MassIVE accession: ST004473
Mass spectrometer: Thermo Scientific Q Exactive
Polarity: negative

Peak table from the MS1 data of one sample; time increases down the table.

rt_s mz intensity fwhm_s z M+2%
1016 304.940 6.5e5 12 - -
1016 188.939 3.9e5 5 - -
1016 228.932 3.3e5 6 - -
1016 253.078 3.0e5 9 - -
1016 158.939 2.8e5 3 - -
1016 270.943 9.8e5 8 - -
1016 87.009 6.4e5 10 - -
1016 258.987 5.7e5 15 - -
1016 157.087 2.2e5 320 - -
1017 156.998 4.7e5 11 - -
1017 96.977 2.6e5 6 - -
1017 172.958 1.4e6 5 - -
1017 101.981 7.3e5 2 - -
1017 310.935 3.8e5 6 - -
1017 154.947 3.2e5 5 - -
1017 154.928 2.3e5 7 - -
1017 126.905 1.6e6 9 - -
1017 200.955 8.4e5 20 - -
1017 262.955 5.1e5 11 - -
1017 388.922 2.4e5 5 - -
1017 96.977 2.4e5 4 - -
1017 392.938 2.3e5 6 - -
1017 196.983 2.2e5 11 - -
1017 97.001 2.8e5 6 - -
1018 222.913 7.2e5 3 - -
1018 216.060 3.4e5 2 - -
1018 106.041 8.6e5 2 - -
1018 101.981 5.9e5 2 - -
1018 140.952 1.8e6 2 - -
1018 232.979 4.7e5 4 - -
1018 380.935 3.4e5 10 - -
1018 281.108 2.5e5 5 - -
1019 129.056 6.6e5 21 - -
1019 223.148 2.6e5 5 - -
1019 335.082 2.6e5 11 - -
1019 136.991 2.4e5 76 - -
1019 434.949 8.7e5 11 1 -
1019 299.006 2.6e5 10 - -
1019 556.944 2.6e5 7 - -
1019 330.989 2.5e5 4 - -
1020 352.946 1.1e6 10 1 -
1020 344.959 5.1e5 13 - -
1020 196.994 3.8e5 7 - -
1020 412.967 3.2e5 9 - -
1020 242.965 2.2e5 8 - -
1020 155.066 2.3e5 7 - -
1020 304.849 3.5e5 5 - -
1021 223.128 1.1e6 3 - -
1021 82.003 3.2e5 7 - -
1021 181.089 2.7e5 5 - -
1021 387.274 2.2e5 2 - -
1021 305.197 5.4e5 3 - -
1021 222.913 1.3e6 3 - -
1021 304.852 7.4e5 4 - -
1021 180.931 3.3e5 7 - -
1021 386.781 3.0e5 4 - -
1021 369.981 2.3e5 6 - -
1021 622.916 2.3e5 4 - -
1021 166.984 7.3e5 11 - -
1021 247.985 6.8e5 17 - -
1022 329.988 7.3e5 17 - -
1022 227.005 4.2e5 6 - -
1022 248.986 3.1e5 9 - -
1022 223.127 1.5e6 3 - -
1022 305.195 9.1e5 2 - -
1022 283.961 3.7e5 9 - -
1022 263.149 2.7e5 5 - -
1022 305.224 2.6e5 3 - -
1022 139.730 2.4e5 3 - -
1022 345.221 2.4e5 2 - -
1022 142.321 2.3e5 3 - -
1023 516.951 9.0e5 11 - -
1023 494.970 5.1e5 13 - -
1023 101.011 2.3e5 2 - -
1023 78.959 1.8e6 2 - -
1023 386.943 6.6e5 18 - -
1023 180.042 4.3e5 8 - -
1023 483.966 2.7e5 4 - -
1023 137.028 2.5e5 2 - -
1024 100.010 6.4e5 18 - -
1024 82.003 4.8e5 2 - -
1024 121.014 2.7e5 3 - -
1024 638.948 4.3e5 7 - -
1024 304.820 3.9e5 2 - -
1024 262.877 2.7e5 6 - -
1024 570.987 2.3e5 3 - -
1024 197.049 6.6e5 8 - -
1025 236.065 5.5e5 4 - -
1025 74.024 3.8e5 7 - -
1025 532.983 1.8e6 25 - -
1025 106.041 1.7e6 2 - -
1025 222.914 1.7e6 5 - -
1025 304.852 1.2e6 3 1 -
1025 386.781 5.7e5 3 - -
1025 120.017 4.6e5 7 - -
1025 524.967 3.4e5 6 - -
1025 340.990 2.9e5 2 - -
1025 344.811 2.3e5 4 - -
1025 639.955 4.9e5 2 - -
1025 128.005 4.5e5 14 - -
1025 681.962 3.5e5 2 - -
1025 442.964 2.8e5 2 - -
1025 616.989 2.6e5 2 - -
1025 82.003 5.7e5 2 - -
1025 557.953 3.4e5 5 - -
1025 142.321 2.7e5 8 - -
1025 330.989 2.5e5 5 - -
1026 222.894 5.1e5 5 - -
1026 83.025 4.8e5 2 - -
1026 180.038 4.6e5 9 - -
1026 181.035 4.4e5 5 - -
1026 263.149 3.0e5 4 - -
1026 122.033 2.7e5 2 - -
1026 598.955 1.1e6 18 - -
1026 120.038 6.3e5 349 - -
1026 763.963 3.6e5 3 - -
1026 305.194 1.4e6 4 1 -
1026 122.022 8.1e5 31 - -
1026 295.089 7.6e5 20 - -
1026 387.272 6.9e5 3 - -
1026 377.092 6.3e5 13 - -
1026 463.969 5.8e5 8 - -
1026 459.095 4.8e5 9 - -
1026 565.970 4.2e5 4 - -
1026 307.998 3.7e5 3 - -
1026 99.038 3.5e5 3 - -
1026 720.950 3.4e5 5 - -
1026 142.325 3.2e5 8 - -
1026 156.006 3.0e5 6 - -
1026 604.960 2.3e5 2 - -
1027 183.014 3.5e5 16 - -
1027 387.314 2.4e5 2 - -
1027 468.946 7.3e5 20 - -
1027 576.973 6.7e5 18 - -
1027 82.003 5.2e5 1 - -
1027 225.994 4.2e5 8 - -
1027 513.488 4.0e5 3 - -
1027 390.001 4.0e5 11 - -
1027 451.987 3.3e5 3 - -
1027 469.356 2.9e5 4 - -
1027 282.975 2.6e5 4 - -
1027 212.091 2.6e5 2 - -
1027 345.221 2.5e5 4 - -
1027 550.950 6.8e5 28 - -
1027 365.964 3.8e5 12 - -
1027 480.968 3.7e5 2 - -
1027 422.969 2.5e5 2 - -
1027 541.098 2.4e5 5 - -
1027 587.963 2.2e5 4 - -
1028 115.076 3.8e5 7 - -
1028 201.020 2.6e5 2 - -
1028 120.020 2.4e5 2 - -
1028 751.975 2.3e5 1 - -
1028 292.011 2.2e5 1 - -
1028 554.490 4.2e5 5 - -
1028 203.033 3.4e5 8 - -
1028 157.994 3.2e5 7 - -
1028 139.732 2.7e5 2 - -
1028 200.973 2.4e5 3 - -
1028 862.003 4.4e5 2 - -
1029 223.146 7.0e5 7 - -
1029 758.966 4.1e5 3 - -
1029 722.951 2.4e5 2 - -
1029 198.976 6.5e5 30 - -
1029 180.932 3.4e5 16 - -
1029 658.976 1.2e6 24 - -
1029 494.995 3.7e5 3 - -
1029 283.264 3.3e5 1 - -
1030 614.986 1.6e6 34 - -
1030 545.972 1.4e6 13 2 -
1030 78.959 1.3e6 3 - -
1030 504.971 9.8e5 17 2 -
1030 347.021 7.1e5 38 - -
1030 681.459 3.2e5 4 - -
1030 98.975 3.1e5 10 - -
1030 139.729 3.1e5 4 - -
1030 804.960 2.6e5 2 - -
1030 860.936 2.5e5 3 - -
1030 562.971 5.5e5 5 - -
1030 82.003 5.4e5 2 - -
1030 566.471 2.2e5 1 - -
1030 340.990 2.2e5 2 - -
1030 688.974 3.6e5 6 - -
1030 331.000 2.6e5 4 - -
1031 680.958 1.6e6 24 - -
1031 342.979 1.6e6 56 - -
1031 863.004 2.8e5 3 - -
1031 553.989 1.3e6 33 - -
1031 493.492 3.8e5 3 - -
1031 633.981 3.0e5 2 - -
1031 553.959 2.4e5 1 - -
1031 628.965 2.3e5 4 - -
1031 751.973 5.3e5 2 - -
1031 386.741 2.7e5 3 - -
1031 83.025 2.5e5 3 - -
1032 804.463 4.0e5 2 2 -
1032 845.466 3.2e5 4 - -
1032 587.475 6.0e5 16 2 -
1032 210.000 3.3e5 2 - -
1032 967.967 2.8e5 2 - -
1032 156.005 2.7e5 2 - -
1032 728.021 2.6e5 3 - -
1032 779.962 2.4e5 4 - -
1032 762.962 1.4e6 25 - -
1032 647.972 4.6e5 6 - -
1032 768.523 4.4e5 1 - -
1032 884.956 3.8e5 2 - -
1032 101.061 2.7e5 2 - -
1032 181.035 2.3e5 2 - -
1032 106.041 1.1e6 1 - -
1032 82.003 6.8e5 2 - -
1032 140.888 5.9e5 8 - -
1032 606.971 5.6e5 6 - -
1032 554.490 5.6e5 1 - -
1032 565.969 5.0e5 4 - -
1032 697.959 2.7e5 4 - -
1032 320.971 2.7e5 4 - -
1032 886.467 2.4e5 8 - -
1033 696.989 1.4e6 42 - -
1033 118.970 1.2e6 46 - -
1033 144.024 6.2e5 8 - -
1033 570.987 3.1e5 2 - -
1033 640.458 2.8e5 3 - -
1033 164.072 2.3e5 4 - -
1033 803.962 5.4e5 5 - -
1033 389.006 5.1e5 4 - -
1033 715.540 3.5e5 3 - -
1033 135.046 3.1e5 5 - -
1033 171.103 2.3e5 3 - -
1033 595.492 3.8e5 5 2 -
1033 710.970 3.1e5 2 - -
1033 566.471 2.5e5 2 - -
1034 305.225 6.3e5 12 - -
1034 554.991 4.2e5 3 - -
1034 387.313 3.7e5 5 - -
1034 282.976 3.7e5 2 - -
1034 509.988 2.7e5 2 - -
1034 586.974 1.8e6 19 - -
1034 305.190 1.7e6 5 1 -
1034 387.264 9.7e5 5 - -
1034 480.968 4.1e5 4 - -
1034 265.075 3.9e5 2 - -
1034 628.978 3.2e5 4 - -
1034 650.987 3.0e5 3 - -
1034 521.969 6.7e5 9 - -
1034 804.464 3.8e5 3 - -
1034 669.972 3.0e5 3 - -
1034 544.941 3.0e5 3 - -
1034 181.086 2.7e5 4 - -
1034 770.946 2.6e5 4 - -
1034 142.324 2.6e5 2 - -
1035 635.992 8.0e5 14 - -
1035 740.978 8.0e5 17 - -
1035 659.002 4.0e5 4 - -
1035 942.998 3.6e5 2 - -
1035 594.961 3.6e5 1 - -
1035 488.984 3.1e5 4 - -
1035 718.468 2.8e5 2 2 -
1035 551.976 2.5e5 2 - -
1035 546.474 4.9e5 2 - -
1035 802.953 4.2e5 12 - -
1035 712.964 2.8e5 12 - -
1035 677.465 2.6e5 2 - -
1035 776.510 2.3e5 2 - -
1035 512.986 1.2e6 21 - -
1035 792.483 7.2e5 8 - -
1035 603.973 6.4e5 6 - -
1035 265.017 5.8e5 20 - -
1035 455.014 5.6e5 14 - -
1035 534.980 5.5e5 4 - -
1035 227.087 3.8e5 7 - -
1035 755.976 2.9e5 3 - -
1035 927.467 2.9e5 2 2 -
1035 209.004 1.0e6 55 - -
1035 639.956 4.6e5 4 - -
1035 845.963 4.4e5 2 - -
1035 881.048 3.1e5 2 - -
1035 636.494 3.1e5 3 - -
1035 722.459 2.9e5 5 - -
1035 139.726 2.8e5 3 - -
1036 758.967 4.6e5 3 - -
1036 615.955 2.9e5 5 - -
1036 127.997 1.7e6 35 - -
1036 705.986 7.0e5 3 - -
1036 469.347 4.4e5 5 - -
1036 142.320 2.7e5 2 - -
1036 594.990 1.4e6 19 - -
1036 222.891 6.5e5 9 - -
1036 751.977 4.5e5 2 - -
1036 636.017 3.3e5 2 - -
1036 811.948 3.0e5 5 - -
1036 292.003 2.5e5 6 - -
1036 643.979 2.4e5 5 - -
1037 468.707 6.0e5 16 - -
1037 616.496 1.7e6 42 - -
1037 362.981 7.2e5 29 - -
1037 493.492 5.6e5 2 - -
1037 862.506 3.9e5 2 - -
1037 833.984 3.7e5 2 - -
1037 462.938 3.0e5 1 - -
1037 676.993 3.4e5 3 - -
1037 139.726 3.0e5 2 - -
1037 143.108 2.8e5 2 - -
1038 82.003 6.0e5 7 - -
1038 630.960 2.9e5 3 - -
1038 751.482 8.9e5 4 - -
1038 632.952 6.4e5 23 - -
1038 304.824 6.4e5 8 - -
1038 942.939 4.2e5 2 - -
1038 551.977 2.6e5 2 - -
1038 799.968 7.3e5 2 - -
1038 822.980 6.0e5 18 - -
1038 685.976 5.7e5 2 - -
1038 361.993 2.7e5 2 - -
1039 224.999 8.6e5 50 - -
1039 106.041 6.7e5 5 - -
1039 616.998 6.1e5 3 - -
1039 863.005 3.6e5 4 - -
1039 513.488 3.4e5 2 - -
1039 886.467 2.9e5 7 - -
1039 447.967 2.8e5 4 - -
1039 83.025 2.3e5 4 - -
1039 471.985 4.8e5 2 - -
1039 412.992 4.7e5 3 - -
1039 767.981 4.2e5 2 - -
1039 171.028 4.1e5 4 - -
1039 265.075 3.3e5 2 - -
1039 443.996 3.1e5 2 - -
1039 344.812 2.9e5 9 - -
1039 141.194 2.7e5 6 - -
1039 627.976 1.8e6 35 2 -
1039 386.785 1.3e6 17 - -
1039 926.967 1.1e6 30 - -
1039 222.894 8.5e5 14 - -
1039 885.965 7.1e5 2 - -
1039 647.972 5.5e5 4 - -
1039 386.739 4.7e5 6 - -
1039 87.009 4.6e5 2 - -
1039 841.471 3.5e5 4 - -
1039 226.028 3.2e5 4 - -
1039 550.621 3.1e5 9 - -
1039 488.984 2.9e5 2 - -
1039 576.998 4.9e5 8 - -
1039 674.979 4.5e5 2 - -
1039 534.995 4.2e5 2 - -
1039 605.016 3.3e5 2 - -
1039 911.495 2.8e5 5 - -
1039 591.992 2.7e5 3 - -
1040 668.977 1.7e6 36 2 -
1040 592.029 4.9e5 9 - -
1040 688.946 4.2e5 2 - -
1040 636.464 2.8e5 3 - -
1040 212.091 2.6e5 3 - -
1040 659.978 2.6e5 2 - -
1040 125.993 2.5e5 3 - -
1040 861.964 2.5e5 3 - -
1040 223.145 7.7e5 11 - -
1040 537.017 3.7e5 3 - -
1040 665.983 3.4e5 2 - -
1040 715.539 3.4e5 3 - -
1040 486.983 2.4e5 3 - -
1040 726.981 4.4e5 2 - -
1040 563.515 3.9e5 3 - -
1040 505.472 3.2e5 1 - -
1041 262.955 3.0e5 2 - -
1041 759.968 2.9e5 2 - -
1041 833.485 6.2e5 9 - -
1041 142.323 5.7e5 4 - -
1041 139.727 4.9e5 5 - -
1041 131.083 7.8e5 9 - -
1041 721.959 6.3e5 3 - -
1041 604.474 3.3e5 2 - -
1041 345.221 2.7e5 11 - -
1042 598.955 8.3e5 4 - -
1042 803.962 5.3e5 5 - -
1042 122.033 2.9e5 2 - -
1042 155.033 2.7e5 6 - -
1042 698.499 1.6e6 40 - -
1042 575.495 1.5e6 25 - -
1042 717.966 7.7e5 2 - -
1042 554.015 5.8e5 11 - -
1042 87.009 4.6e5 3 - -
1042 652.962 3.7e5 2 - -
1042 736.008 2.9e5 2 - -
1042 778.992 1.0e6 35 - -
1042 653.504 5.2e5 2 - -
1042 674.539 4.4e5 3 - -
1042 561.976 4.0e5 5 - -
1042 669.975 3.7e5 5 - -
1042 636.994 3.3e5 2 - -
1043 305.223 6.1e5 4 - -
1043 444.985 5.1e5 4 - -
1043 905.012 3.7e5 3 - -
1043 810.025 3.5e5 3 - -
1043 97.027 3.4e5 2 - -
1043 226.028 3.0e5 2 - -
1043 763.962 3.0e5 5 - -
1043 832.984 1.1e6 37 - -
1043 373.011 1.0e6 33 - -
1043 304.818 7.5e5 2 - -
